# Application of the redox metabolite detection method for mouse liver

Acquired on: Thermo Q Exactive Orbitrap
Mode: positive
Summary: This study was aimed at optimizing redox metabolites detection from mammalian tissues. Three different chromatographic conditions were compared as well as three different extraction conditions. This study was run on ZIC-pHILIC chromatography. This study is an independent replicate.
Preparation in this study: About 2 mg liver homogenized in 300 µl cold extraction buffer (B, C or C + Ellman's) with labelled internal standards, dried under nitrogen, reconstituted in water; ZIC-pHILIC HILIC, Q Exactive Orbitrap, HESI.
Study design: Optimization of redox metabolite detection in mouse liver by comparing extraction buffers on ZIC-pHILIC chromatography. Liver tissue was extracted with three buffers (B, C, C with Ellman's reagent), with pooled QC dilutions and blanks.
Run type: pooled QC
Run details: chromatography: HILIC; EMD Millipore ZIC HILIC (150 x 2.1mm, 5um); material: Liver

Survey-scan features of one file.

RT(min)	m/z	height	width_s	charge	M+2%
4.50	123.080	3.3e4	108	-	-
4.53	137.059	4.6e4	18	-	-
4.53	341.397	4.2e4	27	-	-
4.53	122.060	2.7e4	18	-	-
4.55	360.977	7.0e4	150	-	-
4.55	930.847	4.1e4	42	-	-
4.55	180.160	2.8e4	9	-	-
4.58	217.082	1.1e5	20	-	-
4.58	607.969	4.7e4	14	-	-
4.58	199.071	3.8e4	17	-	-
4.58	270.279	3.8e4	18	-	-
4.58	346.222	3.7e4	26	-	-
4.58	173.092	3.5e4	12	-	-
4.58	118.068	2.9e4	15	-	-
4.58	416.046	2.8e4	14	-	-
4.58	211.997	2.7e4	11	-	-
4.60	171.076	1.5e5	27	-	-
4.60	804.943	6.3e4	21	-	-
4.60	525.375	3.0e4	20	-	-
4.60	220.182	3.0e4	26	-	-
4.60	446.121	3.0e4	26	-	-
4.60	127.112	2.9e4	15	-	-
4.60	152.057	2.9e4	9	-	-
4.63	408.971	8.9e4	26	-	-
4.63	159.157	4.6e4	121	-	-
4.63	116.071	4.0e4	45	-	-
4.63	168.138	3.6e4	20	-	-
4.63	127.075	2.8e4	9	-	-
4.65	344.206	6.1e4	33	-	-
4.65	138.055	5.1e4	35	-	-
4.65	339.264	4.9e4	35	-	-
4.65	220.143	4.5e4	20	-	-
4.65	175.108	4.3e4	24	-	-
4.65	225.196	3.4e4	78	-	-
4.65	154.086	3.1e4	9	-	-
4.65	185.154	2.4e4	11	-	-
4.68	573.492	4.7e4	97	-	-
4.68	118.086	3.0e4	8	-	-
4.68	245.149	2.9e4	15	-	-
4.68	124.039	2.9e4	17	-	-
4.68	431.384	2.9e4	26	-	-
4.68	173.118	2.7e4	14	-	-
4.70	294.227	6.9e4	197	-	-
4.70	408.272	4.5e4	24	-	-
4.70	85.028	3.3e4	9	-	-
4.70	372.319	2.9e4	27	-	-
4.70	172.141	2.7e4	11	-	-
4.73	166.073	1.3e5	21	-	-
4.73	289.273	5.2e4	120	-	-
4.73	218.128	4.8e4	18	-	-
4.73	155.154	3.9e4	96	-	-
4.73	218.149	3.5e4	11	-	-
4.73	768.705	3.2e4	14	-	-
4.73	195.138	2.8e4	17	-	-
4.73	752.513	2.5e4	11	-	-
4.75	438.092	1.5e5	26	1	42
4.75	166.078	7.0e4	21	-	-
4.75	242.223	6.3e4	48	-	-
4.75	91.054	3.8e4	36	-	-
4.75	231.159	3.3e4	9	-	-
4.78	427.139	1.6e5	24	1	-
4.78	308.117	7.5e4	30	-	-
4.78	144.066	3.9e4	51	-	-
4.78	159.065	3.7e4	32	-	-
4.78	425.364	3.4e4	93	-	-
4.78	220.199	3.2e4	14	-	-
4.78	489.361	2.7e4	24	-	-
4.80	105.954	3.8e4	14	-	-
4.80	122.060	3.3e4	14	-	-
4.80	364.342	2.9e4	20	-	-
4.83	146.118	5.0e4	20	-	-
4.83	120.076	4.4e4	8	-	-
4.85	190.086	9.6e4	20	-	-
4.85	142.069	6.9e4	24	-	-
4.85	121.078	4.0e4	21	-	-
4.85	144.081	3.7e4	21	-	-
4.85	284.331	2.9e4	26	-	-
4.88	103.054	2.3e5	18	-	-
4.88	149.060	1.7e5	24	-	-
4.88	131.049	1.0e5	20	-	-
4.88	175.111	8.9e4	21	-	-
4.88	301.049	8.5e4	38	-	-
4.88	241.154	8.3e4	47	-	-
4.88	298.114	5.9e4	27	-	-
4.88	267.058	4.5e4	14	-	-
4.88	404.218	4.2e4	18	-	-
4.88	414.127	3.8e4	14	-	-
4.88	193.083	3.6e4	9	-	-
4.88	77.039	3.3e4	14	-	-
4.88	229.199	3.0e4	11	-	-
4.88	686.015	2.9e4	21	-	-
4.88	113.107	2.3e4	15	-	-
4.90	120.085	7.0e4	18	-	-
4.90	107.049	5.0e4	23	-	-
4.90	636.446	4.4e4	23	-	-
4.90	306.300	3.5e4	50	-	-
4.90	166.029	3.2e4	15	-	-
4.93	113.035	1.8e5	21	-	-
4.93	118.065	1.5e5	24	-	-
4.93	255.145	8.8e4	33	-	-
